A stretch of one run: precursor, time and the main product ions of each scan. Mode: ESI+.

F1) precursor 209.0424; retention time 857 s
mz: [84.9603, 117.9598, 143.9969, 57.0706, 177.0554, 158.9861, 102.9707, 135.9702, 167.0128, 125.9864]
I: [100, 56, 44, 32, 30, 25, 23, 23, 22, 22]

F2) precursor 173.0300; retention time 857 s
mz: [150.0141, 122.0194, 173.0302, 132.0037, 149.9404, 145.0352, 99.0037, 148.9771, 131.9298, 149.9796]
I: [100, 39, 38, 18, 12, 11, 5, 5, 4, 3]

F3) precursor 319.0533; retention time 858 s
mz: [231.9951, 250.0056, 255.0110, 278.0269, 273.0215, 213.9844, 296.0377, 237.0007, 319.0533, 268.0162]
I: [100, 80, 69, 30, 30, 10, 8, 6, 5, 3]

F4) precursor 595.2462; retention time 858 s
mz: [595.2455, 282.9794, 300.9899, 331.2151, 313.2061, 264.9696, 201.0075, 305.9960, 143.0019, 535.2238]
I: [100, 20, 13, 11, 11, 10, 8, 7, 7, 7]

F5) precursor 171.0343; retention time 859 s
mz: [148.0184, 130.0080, 97.0080, 120.0238, 171.0345, 88.9531, 143.0396, 89.0715, 78.9976, 146.9613]
I: [100, 50, 38, 32, 23, 11, 8, 6, 4, 3]

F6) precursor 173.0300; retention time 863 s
mz: [150.0141, 122.0194, 173.0302, 132.0037, 149.9404, 148.9770, 149.9791, 145.0352, 99.0037, 130.9665]
I: [100, 38, 28, 16, 16, 13, 9, 8, 5, 5]

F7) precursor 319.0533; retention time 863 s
mz: [231.9951, 250.0056, 255.0110, 273.0215, 278.0271, 213.9846, 237.0002, 296.0370, 259.1331, 301.1433]
I: [100, 78, 55, 23, 19, 6, 5, 4, 3, 2]

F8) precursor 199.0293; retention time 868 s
mz: [125.0027, 158.0029, 176.0134, 106.9923, 148.0185, 97.0081, 130.0080, 134.9727, 199.0294, 116.9622]
I: [100, 76, 58, 37, 18, 11, 10, 6, 6, 5]

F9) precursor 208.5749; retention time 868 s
mz: [165.0457, 57.0706, 174.0510, 188.0617, 137.0145, 156.0404, 146.0197, 197.0670, 147.0348, 195.9739]
I: [100, 78, 68, 26, 17, 13, 9, 5, 3, 3]

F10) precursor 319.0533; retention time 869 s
mz: [231.9951, 250.0055, 255.0110, 273.0214, 278.0269, 217.9010, 213.9843, 237.0007, 296.0374, 217.9143]
I: [100, 80, 56, 27, 16, 12, 9, 5, 5, 2]

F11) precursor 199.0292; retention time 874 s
mz: [125.0027, 158.0029, 176.0134, 106.9923, 148.0185, 97.0081, 139.0755, 126.9557, 141.0004, 134.9725]
I: [100, 74, 57, 36, 11, 10, 8, 8, 7, 7]

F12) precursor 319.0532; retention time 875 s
mz: [231.9951, 250.0056, 255.0110, 273.0215, 278.0266, 213.9845, 259.1328, 301.1432, 268.0168, 259.1685]
I: [100, 87, 53, 22, 11, 9, 5, 4, 4, 3]

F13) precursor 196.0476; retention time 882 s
mz: [113.9639, 131.9742, 57.0706, 164.0705, 172.9773, 72.9377, 154.9901, 149.9613, 136.0757, 178.1227]
I: [100, 67, 41, 25, 16, 13, 12, 12, 12, 6]

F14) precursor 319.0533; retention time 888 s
mz: [231.9950, 250.0055, 255.0113, 301.1416, 273.0221, 273.1491, 259.1324, 213.9846, 231.1377, 259.0963]
I: [100, 87, 42, 20, 19, 12, 12, 10, 9, 9]

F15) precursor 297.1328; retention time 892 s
mz: [279.1214, 237.1120, 297.1318, 219.1013, 205.0857, 265.1069, 251.1281, 191.1062, 279.1584, 177.0907]
I: [100, 87, 83, 76, 65, 64, 61, 61, 57, 57]

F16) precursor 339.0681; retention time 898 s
mz: [316.0524, 84.9603, 288.0574, 334.0622, 298.0414, 102.9706, 306.0685, 261.1120, 279.1222, 233.1173]
I: [100, 47, 21, 21, 18, 14, 10, 9, 8, 8]

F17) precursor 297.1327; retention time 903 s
mz: [297.1319, 273.9860, 219.1018, 279.1224, 265.1065, 279.1593, 191.1065, 209.1169, 237.1128, 123.0806]
I: [100, 72, 65, 58, 56, 52, 48, 44, 41, 41]

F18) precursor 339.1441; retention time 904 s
mz: [316.0526, 84.9603, 288.0573, 334.0624, 220.9820, 220.9633, 220.9945, 261.1121, 306.0682, 102.9707]
I: [100, 61, 28, 20, 15, 13, 12, 12, 11, 10]

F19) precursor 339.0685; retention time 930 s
mz: [316.0526, 84.9602, 288.0576, 334.0634, 298.0425, 306.0684, 102.9705, 233.1167, 321.1335, 339.0681]
I: [100, 65, 29, 20, 18, 15, 11, 9, 9, 7]

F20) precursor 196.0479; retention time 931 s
mz: [113.9640, 57.0706, 131.9744, 172.9776, 149.9615, 177.9673, 164.0710, 190.9883, 119.9512, 90.9483]
I: [100, 81, 71, 30, 28, 16, 14, 13, 13, 12]

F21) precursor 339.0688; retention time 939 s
mz: [316.0524, 84.9602, 288.0577, 334.0636, 298.0425, 102.9705, 306.0684, 120.9806, 219.1013, 321.1697]
I: [100, 64, 28, 21, 18, 12, 11, 6, 6, 5]

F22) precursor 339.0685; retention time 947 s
mz: [316.0525, 84.9602, 218.8392, 288.0570, 298.0424, 334.0637, 102.9706, 321.1335, 306.0681, 120.9811]
I: [100, 55, 36, 24, 20, 18, 17, 10, 9, 8]

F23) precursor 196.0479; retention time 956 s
mz: [113.9640, 131.9743, 57.0706, 172.9775, 149.9615, 72.9377, 167.9720, 90.9482, 125.9642, 136.0758]
I: [100, 62, 48, 28, 18, 11, 10, 9, 9, 8]

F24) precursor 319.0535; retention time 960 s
mz: [231.9951, 250.0056, 218.0222, 255.0111, 218.0087, 273.0215, 296.0704, 301.1435, 310.2010]
I: [100, 86, 44, 43, 38, 23, 10, 8, 7]

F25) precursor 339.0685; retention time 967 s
mz: [316.0527, 84.9603, 219.0468, 334.0628, 288.0580, 298.0413, 102.9707, 306.0673, 219.0335, 339.0694]
I: [100, 56, 27, 21, 20, 17, 15, 13, 13, 7]

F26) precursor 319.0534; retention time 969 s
mz: [231.9951, 250.0054, 255.0106, 220.9494, 220.9794, 273.0219, 220.9899, 220.9663, 296.0702, 221.0000]
I: [100, 65, 34, 22, 16, 13, 13, 11, 7, 7]

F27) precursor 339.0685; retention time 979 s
mz: [316.0526, 84.9603, 334.0630, 288.0573, 298.0418, 102.9706, 306.0679, 339.0675, 315.8870, 120.9807]
I: [100, 75, 24, 24, 22, 14, 12, 6, 5, 5]

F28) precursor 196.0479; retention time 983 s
mz: [113.9639, 131.9743, 57.0706, 172.9775, 149.9615, 72.9377, 145.0005, 167.9718, 177.9670, 90.9481]
I: [100, 75, 61, 27, 19, 12, 11, 11, 11, 10]

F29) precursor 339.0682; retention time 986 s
mz: [316.0526, 84.9603, 334.0632, 288.0580, 298.0416, 102.9708, 306.0674, 339.0686, 120.9810, 316.0738]
I: [100, 58, 28, 20, 18, 15, 8, 7, 7, 5]

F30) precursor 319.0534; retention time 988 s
mz: [231.9948, 250.0055, 217.1435, 255.0107, 217.1305, 273.0217, 301.6851, 201.7957, 137.9361, 164.0392]
I: [100, 98, 76, 44, 29, 15, 8, 8, 7, 6]

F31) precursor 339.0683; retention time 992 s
mz: [316.0524, 84.9602, 288.0576, 298.0413, 334.0634, 102.9706, 339.0687, 306.0665, 326.2253, 261.1102]
I: [100, 70, 26, 23, 22, 16, 10, 8, 5, 5]

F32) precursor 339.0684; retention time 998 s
mz: [316.0525, 84.9602, 221.2223, 288.0573, 334.0629, 102.9705, 298.0425, 306.0677, 120.9810, 315.8862]
I: [100, 55, 28, 25, 23, 16, 13, 12, 6, 6]

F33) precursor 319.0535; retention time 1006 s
mz: [231.9952, 250.0057, 255.0108, 219.2094, 219.2230, 273.0212, 296.0699, 213.9851, 301.1444, 301.1813]
I: [100, 83, 52, 31, 20, 14, 8, 7, 6, 5]

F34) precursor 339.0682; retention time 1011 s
mz: [316.0525, 84.9603, 288.0576, 334.0628, 221.2148, 298.0415, 102.9706, 306.0683, 315.8857, 120.9810]
I: [100, 61, 25, 22, 18, 16, 12, 12, 6, 6]

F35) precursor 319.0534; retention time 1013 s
mz: [231.9951, 250.0052, 255.0106, 273.0212, 301.1435, 213.9849, 268.0143, 296.0709, 174.1802, 291.1245]
I: [100, 59, 43, 17, 6, 6, 5, 5, 5, 5]

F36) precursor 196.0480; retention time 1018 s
mz: [113.9640, 131.9744, 57.0707, 172.9774, 149.9617, 72.9378, 154.9902, 125.9643, 119.9513, 164.0707]
I: [100, 71, 60, 24, 20, 14, 10, 10, 9, 9]

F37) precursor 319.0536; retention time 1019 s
mz: [231.9952, 250.0056, 255.0113, 273.0219, 240.0086, 213.9856, 123.9686, 296.0729, 315.0056, 301.1431]
I: [100, 74, 48, 22, 10, 7, 6, 6, 6, 5]

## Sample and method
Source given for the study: environmental samples
Material: algae extract 15% in marine DOM
Extract: PPL solid-phase extraction
Method: laboratory 8
Study: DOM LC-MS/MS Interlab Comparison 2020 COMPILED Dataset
